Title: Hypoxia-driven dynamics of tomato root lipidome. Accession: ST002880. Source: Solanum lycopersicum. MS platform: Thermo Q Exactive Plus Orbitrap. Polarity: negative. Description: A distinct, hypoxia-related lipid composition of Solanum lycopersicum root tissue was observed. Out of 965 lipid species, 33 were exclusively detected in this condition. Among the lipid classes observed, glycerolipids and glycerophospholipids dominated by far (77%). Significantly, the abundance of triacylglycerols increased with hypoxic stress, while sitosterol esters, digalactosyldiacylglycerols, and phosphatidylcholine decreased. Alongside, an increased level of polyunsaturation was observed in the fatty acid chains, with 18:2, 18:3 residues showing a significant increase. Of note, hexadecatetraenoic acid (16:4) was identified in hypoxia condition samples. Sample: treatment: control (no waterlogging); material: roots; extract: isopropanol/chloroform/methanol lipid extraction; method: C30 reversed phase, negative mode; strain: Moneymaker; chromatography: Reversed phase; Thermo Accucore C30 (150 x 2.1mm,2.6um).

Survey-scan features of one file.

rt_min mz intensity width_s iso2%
0.06 336.8590 3.9e5 7 -
0.06 188.9325 3.5e5 7 -
0.06 128.9737 2.2e5 11 -
0.12 217.8652 5.4e5 14 -
0.12 159.8929 1.7e5 12 -
0.12 160.8917 1.6e5 15 -
0.12 248.8495 8.4e4 12 -
0.12 164.8944 8.3e4 14 -
0.12 246.8524 6.9e4 12 -
0.12 200.8840 6.5e4 9 -
0.14 114.9327 1.8e5 5 -
0.14 206.8828 1.2e5 11 -
0.14 203.8832 7.2e4 9 -
0.14 205.8834 5.5e4 11 -
0.17 222.8779 9.9e4 16 -
0.17 220.8771 8.1e4 19 -
0.17 204.8821 7.4e4 12 -
0.17 216.8793 6.7e4 11 -
0.17 219.8783 5.8e4 43 -
0.17 176.9125 7.2e4 16 -
0.19 197.8074 5.8e5 5 -
0.19 113.9249 5.0e5 7 -
0.19 195.8103 4.7e5 5 -
0.19 199.8045 2.8e5 5 -
0.19 168.8354 2.5e5 14 -
0.19 209.8333 2.2e5 6 -
0.19 172.8292 1.6e5 12 39
0.19 257.8193 1.0e5 7 -
0.19 162.8381 8.4e4 6 -
0.19 196.8540 7.9e4 13 -
0.19 179.8397 7.0e4 6 -
0.21 100.9246 4.3e5 9 -
0.21 153.8676 8.8e4 10 -
0.21 255.8223 8.1e4 7 -
0.21 275.8242 6.5e4 7 -
0.21 273.8274 6.1e4 10 -
0.21 155.8646 5.4e4 14 -
0.21 319.8173 5.3e4 9 -
0.24 134.9206 1.2e5 9 -
0.24 150.8885 6.2e4 18 -
0.26 257.9086 4.8e5 31 -
0.26 131.9144 3.1e5 22 -
0.26 213.9182 2.6e5 33 -
0.26 101.9400 2.6e5 43 -
0.26 146.9207 2.6e5 21 -
0.26 321.8144 6.0e4 10 -
0.26 231.8846 5.9e4 17 -
0.26 144.9793 5.0e4 10 -
0.29 213.9103 1.7e5 26 -
0.29 371.8860 9.3e4 15 -
0.29 210.9160 8.9e4 27 -
0.29 247.8796 8.2e4 15 -
0.29 120.9213 5.4e4 38 -
0.29 116.9237 5.1e4 10 -
0.31 200.8508 1.0e5 37 -
0.31 115.9149 1.0e5 8 -
0.31 201.8585 8.7e4 24 -
0.31 157.9000 5.4e4 21 -
0.32 101.9228 1.4e5 43 -
0.32 106.0396 6.3e4 7 -
0.33 244.8486 7.1e4 19 -
0.33 144.9175 6.5e4 19 -
0.33 171.9461 5.0e4 23 -
0.34 258.9009 3.5e5 37 -
0.34 101.9323 3.3e5 16 -
0.34 200.8582 3.1e5 37 -
0.34 190.9206 1.7e5 41 -
0.34 119.9306 1.0e5 41 -
0.34 228.8535 5.6e4 20 -
0.35 142.9279 5.5e5 32 -
0.35 199.8504 4.2e5 37 -
0.35 293.8699 9.7e4 16 -
0.35 187.9259 8.2e4 40 -
0.35 258.9087 5.3e4 23 -
0.36 259.9008 9.3e4 37 -
0.36 127.0388 6.0e4 4 -
0.38 134.9206 1.3e5 16 -
0.38 228.9055 5.8e4 20 -
0.39 303.8986 3.1e5 37 -
0.40 119.9230 2.1e5 40 -
0.40 130.9278 2.1e5 11 -
0.40 197.8560 5.5e4 37 -
0.41 115.9152 1.0e5 16 -
0.41 144.9163 8.5e4 20 -
0.41 158.8921 5.3e4 8 -
0.43 100.9245 4.5e5 4 -
0.43 117.9238 1.2e5 26 -
0.43 112.9803 5.5e4 24 -
0.44 304.8986 8.2e4 37 -
0.46 130.9277 2.0e5 5 -
0.50 114.9328 3.8e5 26 -
0.50 115.8794 6.6e4 23 -
0.53 100.9245 4.3e5 5 -
0.53 146.9222 3.3e5 7 -
0.55 190.9277 2.8e5 17 -
0.57 158.8921 5.8e4 8 -
0.58 131.9144 2.9e5 9 -
0.59 115.9154 1.0e5 14 -
0.59 115.9610 7.2e4 8 -
0.63 171.9309 7.7e4 30 -
